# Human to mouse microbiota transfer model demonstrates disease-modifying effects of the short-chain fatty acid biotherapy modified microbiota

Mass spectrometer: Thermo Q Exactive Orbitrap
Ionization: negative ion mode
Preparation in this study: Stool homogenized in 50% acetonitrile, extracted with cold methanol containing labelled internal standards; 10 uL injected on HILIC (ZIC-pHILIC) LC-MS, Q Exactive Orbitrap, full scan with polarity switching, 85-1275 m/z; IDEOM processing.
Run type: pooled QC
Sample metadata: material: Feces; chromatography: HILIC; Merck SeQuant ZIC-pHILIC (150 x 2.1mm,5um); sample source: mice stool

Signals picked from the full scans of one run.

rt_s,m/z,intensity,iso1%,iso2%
773,308.0784,2.8e5,-,-
774,217.0462,2.6e6,-,-
774,110.0245,6.2e5,-,-
774,311.0769,3.6e5,-,-
775,405.0704,1.8e6,-,-
775,258.1820,1.1e6,-,-
775,348.0801,3.7e5,-,-
775,277.0922,3.3e5,-,-
775,276.0543,3.0e5,-,-
777,220.1188,2.2e6,-,-
777,158.1185,1.6e6,-,-
777,148.0766,6.2e5,-,-
777,259.0933,4.4e5,-,-
777,222.0981,3.3e5,-,-
778,284.0443,1.1e6,-,-
778,273.1207,5.6e5,-,-
778,99.0449,4.6e5,-,-
778,197.0678,4.0e5,-,-
778,255.0622,2.9e5,-,-
778,267.0720,2.6e6,-,-
778,113.0354,9.2e5,-,-
778,185.0123,8.7e5,-,-
778,284.0761,6.2e5,-,-
778,307.0969,5.7e5,-,-
778,359.0893,5.5e5,-,-
779,94.9804,2.0e6,-,-
779,545.1709,5.9e5,-,-
779,144.1028,3.3e5,-,-
779,339.1920,2.8e5,-,-
780,197.0453,2.1e6,-,-
780,167.0208,2.0e6,-,-
780,288.1214,1.2e6,-,-
780,152.9956,7.9e5,-,-
780,343.0311,7.2e5,-,-
780,132.0664,4.6e5,-,-
781,253.0929,1.7e6,9,-
781,202.0485,1.7e6,-,-
781,89.0239,4.8e5,-,-
781,468.1714,3.6e5,-,-
782,362.1829,2.1e6,24,-
782,245.1140,1.7e6,11,-
782,213.0879,1.2e6,-,-
782,428.1420,1.1e6,32,-
782,239.0563,1.0e6,-,-
782,258.0729,1.0e6,-,-
782,419.1405,4.7e5,-,-
782,492.1820,4.5e5,51,-
782,345.1054,4.4e5,-,-
782,539.1030,3.4e5,-,-
783,237.0403,2.2e6,14,-
783,282.1091,1.4e6,12,-
783,469.1675,4.2e5,-,-
783,289.0699,3.7e5,-,-
783,206.1032,3.6e5,-,-
783,167.9970,3.3e5,-,-
783,234.0980,3.1e5,-,-
784,190.0936,1.0e6,-,-
784,123.0562,4.4e5,-,-
784,230.1143,3.9e5,-,-
784,386.1305,3.7e5,-,-
784,211.0011,3.3e5,-,-
784,201.0880,3.1e5,-,-
784,489.1452,2.8e5,-,-
785,202.0719,2.2e6,-,-
785,258.1085,1.4e6,-,-
785,242.0667,1.2e6,-,-
785,204.0511,8.2e5,-,-
785,281.0880,7.4e5,-,-
785,232.0934,5.7e5,-,-
785,328.1329,5.5e5,-,-
785,165.0257,3.7e5,-,-
785,323.0552,3.3e5,-,-
785,241.0715,3.1e5,-,-
785,442.1562,2.8e5,-,-
785,407.1651,2.7e5,-,-
786,239.0767,9.9e5,-,-
786,145.0616,6.0e5,-,-
786,202.0829,5.6e5,-,-
786,220.0612,2.9e5,-,-
786,307.0663,2.9e5,-,-
787,279.0723,5.4e5,-,-
787,213.0072,4.2e5,-,-
787,246.0439,4.0e5,-,-
788,201.0402,1.9e6,-,-
788,211.0277,3.4e5,-,-
788,94.9804,2.0e6,-,-
788,161.0564,3.4e5,-,-
788,401.0719,3.2e5,-,-
788,279.1346,3.1e5,-,-
789,182.9966,1.5e6,-,-
789,253.0823,3.5e5,-,-
790,209.0453,6.8e5,-,-
790,226.0718,6.7e5,-,-
790,403.1028,6.2e5,-,-
790,411.0577,3.5e5,-,-
790,406.0740,2.8e5,-,-
791,293.0449,4.3e5,-,-
791,181.0613,2.9e5,-,-
792,234.0615,5.3e5,-,-
792,272.1726,3.8e5,-,-
